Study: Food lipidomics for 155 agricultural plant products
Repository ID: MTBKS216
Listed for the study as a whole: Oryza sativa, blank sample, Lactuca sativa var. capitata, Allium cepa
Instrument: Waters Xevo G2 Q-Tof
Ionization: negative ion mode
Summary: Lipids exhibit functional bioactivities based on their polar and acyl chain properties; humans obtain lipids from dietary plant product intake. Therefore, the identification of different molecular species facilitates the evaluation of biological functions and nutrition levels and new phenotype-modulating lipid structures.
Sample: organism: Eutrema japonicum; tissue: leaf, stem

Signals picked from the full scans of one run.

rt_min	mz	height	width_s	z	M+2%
2.78	840.542	1.9e2	2	-	-
2.78	693.454	3.9e2	1	-	-
2.78	146.967	1.7e2	4	-	-
2.78	766.492	1.5e2	2	-	-
2.79	107.023	1.5e2	2	-	-
2.79	109.042	3.8e2	2	-	-
2.79	839.524	2.8e2	2	-	-
2.79	299.203	1.9e2	1	-	-
2.80	863.501	3.9e2	2	-	-
2.80	695.472	2.0e2	2	-	-
2.80	180.838	5.8e2	5	-	-
2.80	760.479	4.4e2	4	-	-
2.80	856.516	3.7e2	3	-	-
2.80	767.478	2.7e2	5	-	-
2.81	142.882	3.0e2	1	-	-
2.81	777.476	1.6e2	2	-	-
2.82	191.016	3.4e2	2	-	-
2.82	766.465	7.1e2	4	1	-
2.82	159.982	2.5e2	1	-	-
2.82	144.881	2.2e2	2	-	-
2.83	857.546	2.0e2	2	-	-
2.83	101.934	1.6e2	4	-	-
2.83	106.039	1.9e2	2	-	-
2.84	107.023	1.5e2	1	-	-
2.84	324.711	2.0e2	3	-	-
2.85	144.922	2.8e2	4	-	-
2.85	162.838	2.0e2	3	-	-
2.86	130.041	2.2e2	1	-	-
2.86	221.842	6.9e2	1	-	-
2.86	255.826	3.5e2	2	-	-
2.87	691.434	2.2e2	2	1	-
2.87	107.027	1.8e2	1	-	-
2.87	160.839	1.6e2	2	-	-
2.87	144.882	3.2e2	1	-	-
2.87	121.041	2.2e2	2	-	-
2.88	355.164	3.1e2	1	-	-
2.88	223.839	1.8e2	4	-	-
2.88	775.478	6.3e2	3	-	-
2.88	200.857	2.7e2	1	-	-
2.89	116.928	3.9e2	2	-	-
